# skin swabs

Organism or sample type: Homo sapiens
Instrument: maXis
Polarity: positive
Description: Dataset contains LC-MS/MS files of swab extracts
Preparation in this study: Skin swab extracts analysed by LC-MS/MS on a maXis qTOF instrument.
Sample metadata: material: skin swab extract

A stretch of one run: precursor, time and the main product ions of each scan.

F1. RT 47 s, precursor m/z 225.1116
| m/z | rel. int. |
|---|---|
| 102.0495 | 302 |
| 142.0159 | 715 |
| 143.0615 | 264 |
| 156.0712 | 299 |
| 183.0462 | 255 |
| 188.0287 | 287 |
| 188.1324 | 955 |
| 196.0598 | 351 |
| 201.1082 | 401 |
| 225.1127 | 999 |

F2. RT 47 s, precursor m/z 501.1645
| m/z | rel. int. |
|---|---|
| 188.1262 | 471 |
| 212.0340 | 299 |
| 228.1208 | 301 |
| 230.0459 | 317 |
| 260.0602 | 334 |
| 296.0359 | 637 |
| 296.1094 | 147 |
| 298.0313 | 189 |
| 335.1269 | 149 |
| 465.1836 | 999 |

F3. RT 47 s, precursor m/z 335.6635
| m/z | rel. int. |
|---|---|
| 114.9811 | 105 |
| 132.1066 | 101 |
| 188.1269 | 203 |
| 188.9245 | 110 |
| 206.1366 | 999 |
| 212.0381 | 204 |
| 230.0436 | 156 |
| 242.0422 | 133 |
| 260.0587 | 236 |
| 296.0566 | 87 |

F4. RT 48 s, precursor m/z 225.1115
| m/z | rel. int. |
|---|---|
| 139.0026 | 351 |
| 141.0179 | 259 |
| 141.9603 | 481 |
| 142.0161 | 548 |
| 160.0316 | 203 |
| 161.0286 | 240 |
| 170.1146 | 227 |
| 184.9908 | 265 |
| 188.1319 | 416 |
| 225.1117 | 999 |

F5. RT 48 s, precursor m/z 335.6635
| m/z | rel. int. |
|---|---|
| 102.0586 | 163 |
| 188.1226 | 103 |
| 206.1369 | 999 |
| 207.1351 | 61 |
| 212.0337 | 180 |
| 230.0461 | 199 |
| 233.0985 | 65 |
| 242.0515 | 78 |
| 260.0574 | 243 |
| 278.0692 | 64 |

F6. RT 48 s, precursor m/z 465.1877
| m/z | rel. int. |
|---|---|
| 186.9956 | 205 |
| 206.1405 | 257 |
| 212.0372 | 312 |
| 241.0383 | 172 |
| 242.0470 | 155 |
| 260.0559 | 584 |
| 261.0558 | 186 |
| 335.1273 | 195 |
| 362.1098 | 186 |
| 465.1881 | 999 |

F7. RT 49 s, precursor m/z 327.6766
| m/z | rel. int. |
|---|---|
| 159.0738 | 62 |
| 188.1281 | 170 |
| 189.1292 | 62 |
| 207.1445 | 66 |
| 225.1129 | 999 |
| 226.1203 | 90 |
| 228.1124 | 115 |
| 233.0984 | 57 |
| 244.0826 | 211 |
| 327.6801 | 394 |

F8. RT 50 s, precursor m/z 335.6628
| m/z | rel. int. |
|---|---|
| 170.1157 | 92 |
| 188.1290 | 63 |
| 206.1389 | 999 |
| 207.1428 | 118 |
| 212.0354 | 77 |
| 228.1228 | 68 |
| 230.0446 | 122 |
| 242.0459 | 79 |
| 260.0568 | 314 |
| 278.0706 | 82 |

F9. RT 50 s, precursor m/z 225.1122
| m/z | rel. int. |
|---|---|
| 115.0233 | 277 |
| 142.0153 | 450 |
| 160.0286 | 168 |
| 182.9869 | 191 |
| 189.1293 | 116 |
| 191.0933 | 114 |
| 206.0952 | 84 |
| 206.1348 | 195 |
| 215.0804 | 161 |
| 225.1120 | 999 |

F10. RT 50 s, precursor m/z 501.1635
| m/z | rel. int. |
|---|---|
| 188.1294 | 244 |
| 230.0451 | 257 |
| 260.0569 | 382 |
| 278.0684 | 236 |
| 296.0304 | 293 |
| 297.0377 | 188 |
| 298.0327 | 251 |
| 390.1222 | 192 |
| 465.1904 | 999 |
| 466.1954 | 260 |

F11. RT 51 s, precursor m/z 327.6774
| m/z | rel. int. |
|---|---|
| 188.1255 | 252 |
| 206.1341 | 55 |
| 214.0784 | 118 |
| 225.1109 | 999 |
| 226.1110 | 37 |
| 244.0879 | 206 |
| 246.1220 | 41 |
| 262.0979 | 151 |
| 285.1156 | 43 |
| 327.6812 | 139 |

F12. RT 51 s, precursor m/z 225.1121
| m/z | rel. int. |
|---|---|
| 101.0610 | 715 |
| 142.0148 | 999 |
| 170.1105 | 682 |
| 174.0742 | 942 |
| 186.0814 | 691 |
| 197.0779 | 617 |
| 209.0977 | 902 |
| 209.1576 | 853 |
| 214.0743 | 967 |
| 216.0771 | 691 |

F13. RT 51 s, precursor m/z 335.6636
| m/z | rel. int. |
|---|---|
| 172.0060 | 68 |
| 182.0267 | 75 |
| 188.1270 | 144 |
| 205.0677 | 84 |
| 206.1391 | 999 |
| 207.1400 | 86 |
| 230.0469 | 112 |
| 242.0449 | 121 |
| 260.0574 | 295 |
| 278.0983 | 70 |

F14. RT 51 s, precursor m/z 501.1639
| m/z | rel. int. |
|---|---|
| 188.1270 | 165 |
| 212.0344 | 212 |
| 228.1196 | 261 |
| 242.0511 | 143 |
| 260.0546 | 402 |
| 296.0328 | 628 |
| 298.0348 | 185 |
| 335.1289 | 124 |
| 465.1868 | 999 |
| 466.1871 | 209 |

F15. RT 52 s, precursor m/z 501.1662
| m/z | rel. int. |
|---|---|
| 188.1286 | 526 |
| 212.0342 | 365 |
| 228.1199 | 274 |
| 230.0471 | 202 |
| 260.0553 | 626 |
| 296.0334 | 853 |
| 298.0315 | 336 |
| 335.1215 | 190 |
| 465.1889 | 999 |
| 466.1924 | 334 |

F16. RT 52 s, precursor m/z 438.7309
| m/z | rel. int. |
|---|---|
| 206.1383 | 999 |
| 207.1365 | 101 |
| 229.1224 | 56 |
| 230.0452 | 51 |
| 230.1222 | 70 |
| 240.0291 | 63 |
| 242.0467 | 107 |
| 260.0549 | 233 |
| 335.1252 | 150 |
| 390.1213 | 47 |

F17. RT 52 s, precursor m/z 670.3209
| m/z | rel. int. |
|---|---|
| 205.0594 | 116 |
| 230.0510 | 134 |
| 260.0579 | 433 |
| 278.0629 | 134 |
| 335.1227 | 271 |
| 387.0432 | 106 |
| 463.1925 | 141 |
| 465.1872 | 999 |
| 466.1851 | 342 |
| 569.1640 | 100 |

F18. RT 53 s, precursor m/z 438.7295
| m/z | rel. int. |
|---|---|
| 188.1285 | 89 |
| 206.1378 | 999 |
| 207.1417 | 128 |
| 212.0349 | 49 |
| 228.1065 | 38 |
| 229.1214 | 71 |
| 233.0991 | 46 |
| 242.0478 | 135 |
| 260.0561 | 225 |
| 335.1241 | 126 |

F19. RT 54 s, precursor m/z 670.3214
| m/z | rel. int. |
|---|---|
| 205.0634 | 109 |
| 212.0374 | 188 |
| 242.0464 | 182 |
| 253.0666 | 81 |
| 260.0580 | 216 |
| 335.1250 | 291 |
| 337.1385 | 82 |
| 465.1842 | 999 |
| 466.1851 | 410 |
| 467.1935 | 174 |

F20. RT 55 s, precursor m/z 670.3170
| m/z | rel. int. |
|---|---|
| 212.0392 | 135 |
| 242.0416 | 110 |
| 260.0564 | 351 |
| 301.0831 | 63 |
| 317.1122 | 94 |
| 335.1227 | 65 |
| 465.1897 | 999 |
| 466.1936 | 240 |
| 467.1846 | 72 |
| 468.2159 | 59 |

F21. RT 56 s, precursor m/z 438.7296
| m/z | rel. int. |
|---|---|
| 205.0646 | 50 |
| 206.1380 | 999 |
| 207.1404 | 110 |
| 212.0355 | 45 |
| 229.1242 | 42 |
| 242.0454 | 174 |
| 260.0585 | 175 |
| 283.0797 | 44 |
| 301.0775 | 41 |
| 335.1222 | 124 |

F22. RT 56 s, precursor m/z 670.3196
| m/z | rel. int. |
|---|---|
| 212.0340 | 130 |
| 242.0515 | 77 |
| 260.0580 | 225 |
| 278.0701 | 65 |
| 335.1222 | 443 |
| 372.1247 | 63 |
| 390.1183 | 65 |
| 465.1885 | 999 |
| 466.1943 | 193 |
| 467.2022 | 106 |

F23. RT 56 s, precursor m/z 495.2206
| m/z | rel. int. |
|---|---|
| 214.0848 | 236 |
| 228.1257 | 505 |
| 244.0831 | 814 |
| 245.0836 | 315 |
| 262.0923 | 516 |
| 263.0946 | 230 |
| 290.0886 | 831 |
| 347.1487 | 241 |
| 374.1537 | 509 |
| 449.2168 | 999 |

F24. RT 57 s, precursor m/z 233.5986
| m/z | rel. int. |
|---|---|
| 87.0431 | 227 |
| 137.0848 | 212 |
| 152.9999 | 240 |
| 170.1180 | 317 |
| 181.9986 | 335 |
| 188.1261 | 424 |
| 189.1323 | 220 |
| 206.1367 | 999 |
| 213.0368 | 370 |
| 230.0409 | 276 |

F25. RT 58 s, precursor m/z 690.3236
| m/z | rel. int. |
|---|---|
| 232.0901 | 92 |
| 244.0834 | 542 |
| 262.0975 | 189 |
| 374.1450 | 327 |
| 375.1545 | 144 |
| 449.2166 | 498 |
| 450.2158 | 116 |
| 485.1911 | 999 |
| 486.1859 | 170 |
| 487.2024 | 251 |

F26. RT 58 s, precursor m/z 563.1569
| m/z | rel. int. |
|---|---|
| 173.9900 | 233 |
| 206.1378 | 418 |
| 212.0341 | 622 |
| 260.0597 | 571 |
| 261.0564 | 284 |
| 278.0725 | 901 |
| 358.0259 | 840 |
| 463.6863 | 218 |
| 465.1890 | 999 |
| 502.1222 | 233 |

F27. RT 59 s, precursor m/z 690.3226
| m/z | rel. int. |
|---|---|
| 244.0847 | 525 |
| 262.0973 | 122 |
| 285.1135 | 129 |
| 374.1500 | 450 |
| 431.2012 | 219 |
| 449.2099 | 776 |
| 450.2168 | 131 |
| 485.1934 | 999 |
| 486.1945 | 353 |
| 487.1857 | 390 |

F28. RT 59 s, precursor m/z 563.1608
| m/z | rel. int. |
|---|---|
| 212.0349 | 267 |
| 228.1198 | 334 |
| 242.0543 | 212 |
| 260.0571 | 999 |
| 278.0616 | 273 |
| 340.0187 | 214 |
| 358.0257 | 693 |
| 463.1982 | 219 |
| 465.1905 | 435 |
| 518.0961 | 173 |

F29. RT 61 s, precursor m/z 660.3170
| m/z | rel. int. |
|---|---|
| 250.0536 | 190 |
| 268.0669 | 89 |
| 277.1018 | 123 |
| 322.1032 | 110 |
| 419.1618 | 87 |
| 453.1938 | 323 |
| 454.2022 | 161 |
| 455.1851 | 999 |
| 456.1846 | 386 |
| 457.1716 | 90 |

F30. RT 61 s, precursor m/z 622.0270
| m/z | rel. int. |
|---|---|
| 181.0137 | 65 |
| 225.9367 | 106 |
| 289.9453 | 70 |
| 331.9487 | 77 |
| 350.0004 | 82 |
| 370.0260 | 62 |
| 465.1906 | 81 |
| 469.1796 | 64 |
| 475.9921 | 114 |
| 622.0259 | 999 |

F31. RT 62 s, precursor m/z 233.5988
| m/z | rel. int. |
|---|---|
| 95.0487 | 267 |
| 113.9700 | 259 |
| 157.9918 | 228 |
| 170.0125 | 431 |
| 183.9563 | 235 |
| 185.9846 | 248 |
| 188.1302 | 330 |
| 200.0027 | 241 |
| 206.1389 | 604 |
| 230.0473 | 999 |

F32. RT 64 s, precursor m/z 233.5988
| m/z | rel. int. |
|---|---|
| 142.0159 | 323 |
| 154.9880 | 213 |
| 163.0798 | 316 |
| 182.0081 | 264 |
| 188.1291 | 521 |
| 203.9888 | 195 |
| 204.0122 | 195 |
| 206.1376 | 999 |
| 212.0404 | 749 |
| 232.0585 | 206 |

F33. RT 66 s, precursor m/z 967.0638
| m/z | rel. int. |
|---|---|
| 229.9268 | 55 |
| 271.0509 | 65 |
| 378.0164 | 51 |
| 505.0129 | 57 |
| 654.6045 | 65 |
| 771.7957 | 55 |
| 789.9728 | 130 |
| 921.0394 | 52 |
| 922.0120 | 999 |
| 923.0259 | 382 |

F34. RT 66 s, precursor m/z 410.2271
| m/z | rel. int. |
|---|---|
| 188.1234 | 252 |
| 206.1382 | 999 |
| 206.2611 | 46 |
| 207.1416 | 387 |
| 260.0492 | 252 |
| 278.0686 | 220 |
| 303.3517 | 210 |
| 312.8818 | 65 |
| 406.0319 | 85 |

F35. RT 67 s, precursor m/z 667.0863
| m/z | rel. int. |
|---|---|
| 188.0721 | 61 |
| 311.9471 | 61 |
| 354.8642 | 65 |
| 393.9879 | 75 |
| 461.9941 | 101 |
| 477.9904 | 102 |
| 540.0096 | 64 |
| 622.0319 | 999 |
| 622.0967 | 115 |
| 623.0217 | 116 |

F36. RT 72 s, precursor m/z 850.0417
| m/z | rel. int. |
|---|---|
| 228.1174 | 90 |
| 236.9682 | 212 |
| 299.9192 | 95 |
| 320.9050 | 113 |
| 543.9587 | 113 |
| 563.9366 | 118 |
| 658.8018 | 85 |
| 766.9633 | 85 |
| 807.9940 | 999 |
| 809.0158 | 348 |

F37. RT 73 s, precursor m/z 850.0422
| m/z | rel. int. |
|---|---|
| 228.9138 | 150 |
| 299.9587 | 216 |
| 319.9347 | 216 |
| 359.9433 | 209 |
| 644.0201 | 239 |
| 655.9910 | 249 |
| 675.9915 | 166 |
| 694.7904 | 145 |
| 807.9965 | 999 |
| 850.0472 | 469 |

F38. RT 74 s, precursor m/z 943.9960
| m/z | rel. int. |
|---|---|
| 228.1109 | 310 |
| 575.9282 | 305 |
| 622.0865 | 50 |
| 624.7925 | 268 |
| 628.0172 | 289 |
| 857.9289 | 235 |
| 927.4672 | 103 |
| 941.5696 | 140 |
| 943.9849 | 999 |

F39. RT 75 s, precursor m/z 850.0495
| m/z | rel. int. |
|---|---|
| 324.9242 | 240 |
| 452.7296 | 293 |
| 498.0401 | 318 |
| 543.9610 | 399 |
| 693.7706 | 293 |
| 807.9996 | 999 |
| 808.0682 | 265 |
| 809.0076 | 734 |
| 809.0797 | 265 |
| 850.0400 | 851 |

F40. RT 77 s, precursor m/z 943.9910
| m/z | rel. int. |
|---|---|
| 228.1125 | 247 |
| 387.2259 | 235 |
| 428.7849 | 231 |
| 687.9030 | 191 |
| 688.6699 | 259 |
| 801.8546 | 175 |
| 810.9941 | 155 |
| 869.7687 | 167 |
| 871.4504 | 195 |
| 943.9901 | 999 |

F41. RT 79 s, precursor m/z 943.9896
| m/z | rel. int. |
|---|---|
| 228.1231 | 157 |
| 526.4991 | 95 |
| 548.6239 | 107 |
| 588.8381 | 155 |
| 624.1980 | 135 |
| 673.7986 | 137 |
| 683.8036 | 102 |
| 692.7099 | 255 |
| 741.9851 | 107 |
| 943.9926 | 999 |

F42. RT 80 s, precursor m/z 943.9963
| m/z | rel. int. |
|---|---|
| 228.1261 | 409 |
| 279.0698 | 204 |
| 284.8669 | 191 |
| 538.7779 | 175 |
| 610.9370 | 162 |
| 675.5794 | 132 |
| 800.8715 | 211 |
| 900.0085 | 175 |
| 914.7719 | 152 |
| 943.9993 | 999 |

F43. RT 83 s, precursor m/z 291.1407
| m/z | rel. int. |
|---|---|
| 179.1246 | 318 |
| 201.1289 | 232 |
| 273.0887 | 239 |
| 291.1434 | 999 |

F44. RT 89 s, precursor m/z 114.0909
| m/z | rel. int. |
|---|---|
| 113.0244 | 297 |
| 114.0914 | 999 |
| 114.3383 | 42 |

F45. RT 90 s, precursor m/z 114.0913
| m/z | rel. int. |
|---|---|
| 113.0217 | 71 |
| 113.0792 | 100 |
| 114.0907 | 999 |
| 114.3090 | 35 |

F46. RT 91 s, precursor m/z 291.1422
| m/z | rel. int. |
|---|---|
| 108.9801 | 437 |
| 130.0849 | 588 |
| 164.9236 | 311 |
| 250.9647 | 605 |
| 251.8861 | 999 |

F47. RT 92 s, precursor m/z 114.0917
| m/z | rel. int. |
|---|---|
| 100.9436 | 153 |
| 114.0930 | 999 |

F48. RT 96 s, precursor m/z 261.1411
| m/z | rel. int. |
|---|---|
| 183.9154 | 842 |
| 213.0931 | 859 |
| 219.9358 | 999 |

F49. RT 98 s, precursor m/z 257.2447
| m/z | rel. int. |
|---|---|
| 188.9067 | 54 |
| 196.0903 | 389 |
| 213.0085 | 315 |
| 239.1533 | 463 |
| 257.2454 | 999 |

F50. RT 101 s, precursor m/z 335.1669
| m/z | rel. int. |
|---|---|
| 156.1369 | 131 |
| 160.1229 | 190 |
| 252.8981 | 39 |
| 319.8716 | 73 |
| 335.1700 | 999 |

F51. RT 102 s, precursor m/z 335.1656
| m/z | rel. int. |
|---|---|
| 150.0956 | 218 |
| 216.1025 | 141 |
| 245.1545 | 121 |
| 260.9701 | 225 |
| 295.1867 | 106 |
| 297.0976 | 143 |
| 335.1648 | 999 |

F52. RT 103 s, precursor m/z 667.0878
| m/z | rel. int. |
|---|---|
| 248.9183 | 59 |
| 292.9218 | 47 |
| 393.9695 | 48 |
| 413.9683 | 73 |
| 457.9839 | 41 |
| 475.9912 | 49 |
| 488.7662 | 46 |
| 539.9999 | 119 |
| 622.0278 | 999 |
| 623.0438 | 113 |

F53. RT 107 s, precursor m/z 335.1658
| m/z | rel. int. |
|---|---|
| 161.0223 | 78 |
| 238.9959 | 91 |
| 255.8651 | 85 |
| 273.1089 | 69 |
| 275.1504 | 79 |
| 277.1789 | 71 |
| 293.8535 | 73 |
| 294.0419 | 64 |
| 319.2229 | 106 |
| 335.1704 | 999 |

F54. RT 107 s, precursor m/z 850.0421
| m/z | rel. int. |
|---|---|
| 228.1192 | 174 |
| 229.1346 | 230 |
| 288.0472 | 243 |
| 293.1514 | 174 |
| 319.9375 | 185 |
| 375.7730 | 153 |
| 596.8420 | 222 |
| 807.9995 | 999 |
| 809.0244 | 140 |
| 850.0492 | 357 |

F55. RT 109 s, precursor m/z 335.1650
| m/z | rel. int. |
|---|---|
| 130.0924 | 103 |
| 253.0439 | 73 |
| 263.0868 | 84 |
| 291.0660 | 138 |
| 291.1600 | 30 |
| 306.9833 | 92 |
| 313.2025 | 101 |
| 335.1683 | 999 |

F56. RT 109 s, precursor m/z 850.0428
| m/z | rel. int. |
|---|---|
| 228.1270 | 187 |
| 451.9440 | 166 |
| 460.9857 | 189 |
| 543.9451 | 168 |
| 633.4773 | 171 |
| 746.8413 | 163 |
| 808.0029 | 999 |
| 808.9993 | 213 |
| 815.0587 | 152 |
| 850.0347 | 221 |

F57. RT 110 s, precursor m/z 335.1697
| m/z | rel. int. |
|---|---|
| 218.8098 | 130 |
| 225.0124 | 57 |
| 276.8578 | 123 |
| 284.0544 | 98 |
| 318.3056 | 19 |
| 335.1674 | 999 |

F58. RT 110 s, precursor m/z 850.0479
| m/z | rel. int. |
|---|---|
| 209.1196 | 189 |
| 249.9275 | 233 |
| 297.9334 | 206 |
| 471.9560 | 230 |
| 531.7422 | 189 |
| 618.6143 | 362 |
| 675.9839 | 304 |
| 808.0042 | 999 |
| 808.9985 | 292 |
| 850.0604 | 256 |

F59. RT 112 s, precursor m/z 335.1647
| m/z | rel. int. |
|---|---|
| 187.0354 | 99 |
| 198.9714 | 82 |
| 200.9720 | 98 |
| 204.9179 | 106 |
| 228.9811 | 49 |
| 254.8839 | 113 |
| 291.0721 | 120 |
| 291.9080 | 98 |
| 335.1652 | 999 |

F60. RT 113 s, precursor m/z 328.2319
| m/z | rel. int. |
|---|---|
| 96.9913 | 165 |
| 133.0855 | 290 |
| 247.1155 | 251 |
| 247.1427 | 149 |
| 248.1245 | 191 |
| 263.9945 | 167 |
| 283.1762 | 999 |
| 284.1750 | 225 |
| 312.1465 | 222 |
| 313.1888 | 405 |

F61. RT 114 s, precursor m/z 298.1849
| m/z | rel. int. |
|---|---|
| 101.0590 | 135 |
| 133.0803 | 168 |
| 237.2262 | 170 |
| 239.2334 | 207 |
| 240.2405 | 226 |
| 253.1917 | 126 |
| 257.2492 | 185 |
| 279.1395 | 167 |
| 283.1738 | 999 |
| 296.1513 | 145 |

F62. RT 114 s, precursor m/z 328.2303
| m/z | rel. int. |
|---|---|
| 89.0618 | 317 |
| 99.0833 | 221 |
| 139.0465 | 272 |
| 189.1086 | 202 |
| 247.1160 | 323 |
| 282.1276 | 173 |
| 282.1841 | 154 |
| 283.1781 | 999 |
| 284.1801 | 218 |
| 308.1529 | 211 |

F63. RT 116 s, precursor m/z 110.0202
| m/z | rel. int. |
|---|---|
| 77.9989 | 308 |
| 89.5067 | 328 |
| 90.2849 | 113 |
| 98.5118 | 999 |
| 99.0116 | 38 |
| 110.0223 | 508 |

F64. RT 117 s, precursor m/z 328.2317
| m/z | rel. int. |
|---|---|
| 133.0873 | 102 |
| 133.0959 | 122 |
| 182.9611 | 116 |
| 195.1178 | 97 |
| 247.1141 | 224 |
| 283.1766 | 999 |
| 283.2670 | 119 |
| 284.1674 | 130 |
| 326.2142 | 153 |
| 328.2297 | 455 |

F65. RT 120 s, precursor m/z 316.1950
| m/z | rel. int. |
|---|---|
| 87.0430 | 137 |
| 111.0837 | 132 |
| 175.0961 | 240 |
| 263.1493 | 999 |
| 264.1757 | 143 |
| 276.9902 | 143 |
| 279.1570 | 145 |
| 297.1560 | 129 |
| 298.1560 | 199 |
| 316.1978 | 205 |

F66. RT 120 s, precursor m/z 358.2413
| m/z | rel. int. |
|---|---|
| 101.0598 | 235 |
| 102.0589 | 162 |
| 133.0853 | 275 |
| 140.0661 | 160 |
| 145.0811 | 114 |
| 186.1815 | 168 |
| 225.1262 | 123 |
| 313.1849 | 999 |
| 356.2139 | 115 |
| 358.2416 | 224 |

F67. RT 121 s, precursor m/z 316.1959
| m/z | rel. int. |
|---|---|
| 87.0463 | 426 |
| 105.0289 | 319 |
| 133.0892 | 539 |
| 175.0954 | 999 |
| 216.1187 | 405 |
| 263.1416 | 635 |
| 269.1558 | 326 |
| 279.1417 | 755 |
| 297.1459 | 391 |
| 314.1752 | 312 |

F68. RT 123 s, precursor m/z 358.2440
| m/z | rel. int. |
|---|---|
| 89.0596 | 139 |
| 133.0833 | 163 |
| 151.1003 | 120 |
| 163.0900 | 138 |
| 207.1222 | 142 |
| 228.1195 | 131 |
| 313.1828 | 999 |
| 314.1851 | 256 |
| 350.1765 | 127 |
| 358.2431 | 430 |

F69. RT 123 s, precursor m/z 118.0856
| m/z | rel. int. |
|---|---|
| 118.0888 | 999 |

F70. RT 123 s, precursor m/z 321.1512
| m/z | rel. int. |
|---|---|
| 131.0830 | 92 |
| 158.0875 | 103 |
| 277.0999 | 67 |
| 284.0347 | 104 |
| 298.0061 | 74 |
| 304.1310 | 92 |
| 305.1118 | 55 |
| 305.1620 | 65 |
| 319.1373 | 346 |
| 321.1487 | 999 |

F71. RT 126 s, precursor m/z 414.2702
| m/z | rel. int. |
|---|---|
| 86.0980 | 85 |
| 176.1260 | 201 |
| 264.1808 | 72 |
| 293.0425 | 59 |
| 295.1248 | 58 |
| 308.2112 | 77 |
| 309.2023 | 57 |
| 328.0345 | 79 |
| 334.1573 | 59 |
| 414.2654 | 999 |

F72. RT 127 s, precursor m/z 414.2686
| m/z | rel. int. |
|---|---|
| 114.0884 | 68 |
| 132.0972 | 81 |
| 149.0986 | 90 |
| 177.1319 | 63 |
| 220.1523 | 173 |
| 228.1222 | 187 |
| 264.1773 | 97 |
| 352.2248 | 69 |
| 369.2279 | 77 |
| 414.2720 | 999 |

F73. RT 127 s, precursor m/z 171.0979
| m/z | rel. int. |
|---|---|
| 131.9260 | 103 |
| 171.1001 | 999 |

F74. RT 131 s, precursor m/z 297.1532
| m/z | rel. int. |
|---|---|
| 89.0751 | 336 |
| 103.0389 | 999 |
| 133.0829 | 301 |
| 136.0774 | 394 |
| 175.0886 | 314 |
| 175.1607 | 359 |
| 199.9445 | 307 |
| 251.1605 | 381 |
| 257.2478 | 676 |
| 283.1758 | 540 |

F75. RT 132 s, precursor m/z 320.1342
| m/z | rel. int. |
|---|---|
| 89.0607 | 138 |
| 115.0431 | 235 |
| 149.0140 | 254 |
| 193.0077 | 157 |
| 199.0973 | 130 |
| 261.1312 | 793 |
| 301.2514 | 157 |
| 304.1464 | 171 |
| 304.2264 | 100 |
| 320.1368 | 999 |

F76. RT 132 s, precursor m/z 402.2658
| m/z | rel. int. |
|---|---|
| 91.0535 | 82 |
| 133.0836 | 116 |
| 134.0838 | 97 |
| 185.0920 | 84 |
| 195.1213 | 165 |
| 204.1214 | 155 |
| 204.1384 | 103 |
| 313.1802 | 138 |
| 357.2124 | 999 |
| 402.2692 | 535 |

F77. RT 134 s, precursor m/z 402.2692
| m/z | rel. int. |
|---|---|
| 127.0831 | 68 |
| 133.0826 | 72 |
| 145.0843 | 232 |
| 189.1209 | 100 |
| 195.1302 | 62 |
| 313.1890 | 91 |
| 355.2056 | 94 |
| 357.2101 | 999 |
| 358.2120 | 119 |
| 402.2668 | 788 |

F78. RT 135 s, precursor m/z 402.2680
| m/z | rel. int. |
|---|---|
| 119.0680 | 120 |
| 133.0845 | 75 |
| 177.0750 | 83 |
| 205.1228 | 79 |
| 247.9282 | 74 |
| 319.1136 | 70 |
| 355.2124 | 139 |
| 357.2116 | 999 |
| 392.6699 | 79 |
| 402.2657 | 481 |

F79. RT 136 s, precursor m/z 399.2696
| m/z | rel. int. |
|---|---|
| 133.0652 | 103 |
| 133.0867 | 152 |
| 190.1099 | 110 |
| 248.1480 | 238 |
| 264.1765 | 81 |
| 336.1982 | 240 |
| 354.2108 | 999 |
| 355.2224 | 170 |
| 357.2114 | 350 |
| 384.1155 | 93 |

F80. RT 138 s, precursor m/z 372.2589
| m/z | rel. int. |
|---|---|
| 133.0854 | 94 |
| 151.0978 | 36 |
| 177.1101 | 52 |
| 217.0278 | 39 |
| 221.1454 | 44 |
| 327.2015 | 599 |
| 354.2122 | 191 |
| 355.2123 | 40 |
| 357.2103 | 223 |
| 372.2565 | 999 |

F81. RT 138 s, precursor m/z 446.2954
| m/z | rel. int. |
|---|---|
| 321.1686 | 90 |
| 337.2218 | 119 |
| 345.1855 | 160 |
| 398.2342 | 166 |
| 399.2457 | 201 |
| 401.2392 | 532 |
| 402.2445 | 234 |
| 431.2521 | 164 |
| 432.2624 | 106 |
| 446.2944 | 999 |

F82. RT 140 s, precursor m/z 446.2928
| m/z | rel. int. |
|---|---|
| 133.0777 | 118 |
| 163.0927 | 103 |
| 234.1452 | 135 |
| 240.1451 | 93 |
| 359.1404 | 104 |
| 370.2541 | 104 |
| 399.2621 | 93 |
| 401.2398 | 654 |
| 402.2345 | 101 |
| 446.2924 | 999 |

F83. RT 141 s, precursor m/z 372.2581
| m/z | rel. int. |
|---|---|
| 103.0413 | 30 |
| 133.0853 | 118 |
| 134.0880 | 34 |
| 177.1106 | 61 |
| 221.1356 | 33 |
| 239.1529 | 26 |
| 327.2010 | 741 |
| 328.2043 | 112 |
| 354.2136 | 75 |
| 372.2587 | 999 |

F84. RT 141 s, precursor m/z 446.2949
| m/z | rel. int. |
|---|---|
| 123.9437 | 122 |
| 133.0862 | 110 |
| 204.1194 | 112 |
| 215.1296 | 170 |
| 296.0999 | 108 |
| 375.1065 | 113 |
| 401.2359 | 937 |
| 402.2417 | 209 |
| 429.2464 | 145 |
| 446.2972 | 999 |

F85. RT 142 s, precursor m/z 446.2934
| m/z | rel. int. |
|---|---|
| 133.0867 | 130 |
| 204.1217 | 103 |
| 248.1479 | 84 |
| 398.2402 | 78 |
| 399.2375 | 111 |
| 401.2382 | 999 |
| 402.2415 | 280 |
| 428.2387 | 102 |
| 428.2714 | 84 |
| 446.2947 | 820 |

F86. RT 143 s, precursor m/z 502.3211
| m/z | rel. int. |
|---|---|
| 211.1278 | 68 |
| 220.1550 | 53 |
| 229.1306 | 64 |
| 264.1756 | 98 |
| 295.1751 | 52 |
| 308.2040 | 117 |
| 352.2348 | 48 |
| 394.7411 | 48 |
| 499.2562 | 78 |
| 502.3215 | 999 |

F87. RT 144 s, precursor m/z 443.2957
| m/z | rel. int. |
|---|---|
| 133.0848 | 109 |
| 160.0982 | 90 |
| 204.1257 | 429 |
| 248.1468 | 258 |
| 249.1550 | 105 |
| 292.1717 | 294 |
| 398.2372 | 999 |
| 399.2428 | 164 |
| 401.2292 | 289 |
| 428.2468 | 87 |

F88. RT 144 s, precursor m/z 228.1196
| m/z | rel. int. |
|---|---|
| 131.1156 | 912 |
| 145.0035 | 999 |

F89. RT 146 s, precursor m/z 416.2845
| m/z | rel. int. |
|---|---|
| 133.0878 | 37 |
| 177.1087 | 129 |
| 189.1102 | 54 |
| 353.2112 | 49 |
| 370.2375 | 36 |
| 371.2290 | 446 |
| 372.2279 | 50 |
| 398.2320 | 159 |
| 401.2341 | 155 |
| 416.2852 | 999 |

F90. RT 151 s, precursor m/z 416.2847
| m/z | rel. int. |
|---|---|
| 120.0639 | 258 |
| 133.0816 | 258 |
| 295.1559 | 243 |
| 309.1962 | 258 |
| 353.1815 | 611 |
| 354.1854 | 238 |
| 398.2383 | 859 |
| 399.1833 | 810 |
| 399.2360 | 393 |
| 416.2870 | 999 |

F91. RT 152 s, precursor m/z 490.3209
| m/z | rel. int. |
|---|---|
| 133.0841 | 173 |
| 145.0819 | 135 |
| 177.1062 | 181 |
| 190.1041 | 134 |
| 278.1558 | 130 |
| 322.1823 | 389 |
| 442.2598 | 150 |
| 472.2772 | 726 |
| 473.2787 | 269 |
| 490.3224 | 999 |

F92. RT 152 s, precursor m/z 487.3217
| m/z | rel. int. |
|---|---|
| 190.1049 | 230 |
| 204.1208 | 205 |
| 234.1305 | 220 |
| 248.1538 | 122 |
| 292.1774 | 158 |
| 322.1866 | 133 |
| 442.2650 | 999 |
| 443.2720 | 114 |
| 445.2679 | 340 |
| 472.2798 | 664 |

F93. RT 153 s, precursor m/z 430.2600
| m/z | rel. int. |
|---|---|
| 89.0573 | 61 |
| 131.0770 | 46 |
| 133.0849 | 124 |
| 177.1090 | 113 |
| 221.1364 | 52 |
| 225.1104 | 51 |
| 228.1217 | 81 |
| 412.2516 | 150 |
| 415.2522 | 999 |
| 416.2530 | 140 |

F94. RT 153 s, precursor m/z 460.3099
| m/z | rel. int. |
|---|---|
| 133.0855 | 20 |
| 176.1301 | 19 |
| 177.1083 | 40 |
| 415.2550 | 234 |
| 416.2538 | 35 |
| 442.2666 | 71 |
| 443.2715 | 28 |
| 445.2616 | 56 |
| 446.2635 | 19 |
| 460.3115 | 999 |

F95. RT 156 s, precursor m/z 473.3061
| m/z | rel. int. |
|---|---|
| 174.1077 | 249 |
| 218.1347 | 298 |
| 262.1673 | 518 |
| 306.1908 | 255 |
| 350.2143 | 401 |
| 414.2732 | 199 |
| 429.2281 | 544 |
| 430.2364 | 225 |
| 456.2793 | 999 |
| 457.2819 | 391 |

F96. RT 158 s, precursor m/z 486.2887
| m/z | rel. int. |
|---|---|
| 204.1246 | 180 |
| 248.1437 | 227 |
| 292.1775 | 253 |
| 336.1965 | 313 |
| 337.2077 | 204 |
| 380.2221 | 184 |
| 442.2607 | 124 |
| 458.3033 | 145 |
| 468.2842 | 74 |
| 486.2918 | 999 |

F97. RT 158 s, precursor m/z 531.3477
| m/z | rel. int. |
|---|---|
| 204.1229 | 167 |
| 234.1360 | 131 |
| 248.1483 | 258 |
| 264.1821 | 119 |
| 292.1733 | 435 |
| 293.1822 | 115 |
| 336.2002 | 180 |
| 486.2905 | 999 |
| 487.2936 | 235 |
| 516.3018 | 229 |

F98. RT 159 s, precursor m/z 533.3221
| m/z | rel. int. |
|---|---|
| 89.0642 | 428 |
| 133.0849 | 686 |
| 145.0847 | 361 |
| 249.1501 | 346 |
| 278.1580 | 401 |
| 373.1051 | 289 |
| 487.3016 | 316 |
| 516.2997 | 999 |
| 517.2802 | 352 |
| 533.3255 | 640 |

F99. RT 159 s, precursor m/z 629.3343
| m/z | rel. int. |
|---|---|
| 91.0558 | 43 |
| 314.1507 | 29 |
| 315.6820 | 38 |
| 355.0650 | 33 |
| 432.7512 | 44 |
| 457.2470 | 45 |
| 569.3212 | 39 |
| 610.3586 | 30 |
| 612.8307 | 43 |
| 629.3315 | 999 |

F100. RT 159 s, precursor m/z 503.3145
| m/z | rel. int. |
|---|---|
| 89.0562 | 208 |
| 133.0879 | 236 |
| 174.1133 | 226 |
| 177.1161 | 192 |
| 204.1218 | 261 |
| 262.1596 | 474 |
| 350.2313 | 201 |
| 459.2787 | 999 |
| 486.2806 | 220 |
| 489.2886 | 188 |
